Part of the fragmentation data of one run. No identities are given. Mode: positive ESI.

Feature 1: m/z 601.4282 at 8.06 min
	601.4271 = 10000
	244.1738 = 1155
	409.7741 = 1099
	211.9944 = 986
	236.1683 = 958
	298.8660 = 958
	115.0739 = 901
	135.0736 = 901
	416.3959 = 873
	477.2612 = 873
	267.1625 = 845
	391.1996 = 845
	252.1925 = 817
	410.2661 = 817
	493.3261 = 817
	505.3518 = 817
	165.0804 = 789
	558.4694 = 789

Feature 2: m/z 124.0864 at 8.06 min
	124.0878 = 10000
	83.0606 = 2559

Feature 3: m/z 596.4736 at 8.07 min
	596.4699 = 10000
	115.0803 = 3333
	100.0013 = 3162
	117.0951 = 2991
	183.1051 = 2991
	213.1093 = 2991
	388.9263 = 2905
	87.0459 = 2820
	135.0828 = 2820
	409.2663 = 2820
	173.1601 = 2734
	367.2704 = 2734
	372.3254 = 2734
	524.8476 = 2734
	233.2394 = 2649
	329.6808 = 2563
	369.2232 = 2393
	233.1705 = 2307

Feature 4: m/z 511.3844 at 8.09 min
	117.0913 = 10000
	173.1532 = 9536
	115.1131 = 9424
	233.1754 = 6821
	175.1313 = 6011
	116.1123 = 4104
	159.1454 = 3699
	101.0986 = 3643
	291.2157 = 3643
	231.1924 = 3469
	234.1846 = 2139
	102.0852 = 2081
	215.1258 = 2081
	509.3019 = 2081
	97.1109 = 1965
	239.1924 = 1965
	509.6660 = 1965
	483.3321 = 1849

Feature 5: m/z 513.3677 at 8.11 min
	117.0918 = 10000
	173.1546 = 8394
	115.1120 = 7178
	175.1328 = 5942
	81.0320 = 4316
	233.1765 = 3081
	231.1944 = 2539
	101.0964 = 2517
	174.1540 = 1996
	429.2878 = 1627
	307.2470 = 1561
	99.0828 = 1475
	116.1151 = 1323
	427.3069 = 1323
	159.1399 = 1237
	250.2070 = 1237
	291.2177 = 1150
	445.3135 = 1128

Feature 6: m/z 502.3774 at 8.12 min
	117.0921 = 10000
	175.1342 = 6523
	115.1119 = 4600
	173.1540 = 4475
	233.1766 = 3999
	291.2148 = 1600
	101.0964 = 1375
	349.2586 = 1175
	176.1380 = 1150
	115.0774 = 1050
	234.1761 = 950
	483.3553 = 925
	125.0994 = 850
	135.0998 = 850
	137.1272 = 825
	174.1572 = 800
	191.1326 = 800
	116.1234 = 775

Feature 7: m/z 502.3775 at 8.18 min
	117.0913 = 10000
	175.1330 = 6382
	173.1552 = 5132
	233.1741 = 5059
	115.1115 = 4583
	291.2150 = 1798
	118.0946 = 1071
	231.1943 = 1047
	309.2281 = 809
	115.0741 = 786
	292.2198 = 786
	176.1355 = 762
	99.0806 = 738
	251.1906 = 714
	174.1548 = 679
	101.0949 = 619
	367.2706 = 571
	193.1405 = 524

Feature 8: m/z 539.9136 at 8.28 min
	173.1545 = 10000
	115.1120 = 7466
	117.0914 = 7358
	233.1739 = 6084
	175.1329 = 5483
	231.1943 = 4619
	81.0311 = 2000
	214.1563 = 1835
	157.1247 = 1793
	101.0966 = 1628
	347.2787 = 1588
	371.2389 = 1588
	289.2393 = 1567
	291.2200 = 1422
	176.1396 = 1382
	174.1561 = 1278
	369.2772 = 1278
	249.2062 = 1216

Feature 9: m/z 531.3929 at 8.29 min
	117.0920 = 10000
	115.1127 = 5244
	173.1543 = 4153
	233.1752 = 3496
	101.0944 = 3059
	349.2558 = 2896
	175.1331 = 2842
	425.3012 = 2678
	173.2174 = 2295
	234.1736 = 2186
	115.0754 = 2131
	203.1631 = 2021
	102.0971 = 1803
	89.0601 = 1748
	525.3852 = 1748
	116.1133 = 1694
	251.1873 = 1694
	445.3734 = 1694

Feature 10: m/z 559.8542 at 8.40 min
	557.4407 = 10000
	175.1352 = 9136
	117.0900 = 7158
	117.1142 = 4814
	81.0276 = 4443
	99.0415 = 4321
	270.2230 = 3950
	557.8470 = 3828
	369.2633 = 3704
	257.1304 = 3579
	464.3919 = 3579
	115.1113 = 3457
	174.1569 = 3457
	559.8475 = 3457
	310.2327 = 3333
	82.0345 = 3210
	154.0507 = 3210
	307.0956 = 3210

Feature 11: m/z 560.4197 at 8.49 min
	117.0912 = 10000
	175.1329 = 7412
	115.1121 = 5449
	173.1535 = 3665
	233.1755 = 2340
	176.1376 = 968
	115.0768 = 865
	118.0966 = 823
	291.2190 = 707
	101.0964 = 673
	116.1180 = 632
	231.1954 = 563
	159.1366 = 535
	174.1548 = 535
	234.1784 = 529
	135.1025 = 480
	349.2555 = 474
	99.0803 = 460

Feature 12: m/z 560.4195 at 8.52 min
	117.0920 = 10000
	115.1122 = 9312
	175.1326 = 8223
	173.1538 = 6802
	233.1751 = 5703
	115.0750 = 1566
	118.0924 = 1326
	291.2144 = 1326
	349.2584 = 1261
	101.0962 = 1165
	135.1022 = 1028
	231.1965 = 1012
	176.1374 = 996
	159.1377 = 851
	234.1781 = 844
	407.2980 = 811
	157.1232 = 779
	174.1573 = 755

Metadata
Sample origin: Homo sapiens
Mass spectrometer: maXis
Study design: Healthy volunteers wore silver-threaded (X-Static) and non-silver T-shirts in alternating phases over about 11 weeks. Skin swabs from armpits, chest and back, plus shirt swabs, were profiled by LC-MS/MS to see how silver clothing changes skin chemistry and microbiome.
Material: skin swab, lower back
Method: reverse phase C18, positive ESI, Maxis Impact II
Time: Week 9
Clinical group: healthy
Data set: Lululemon clothes study
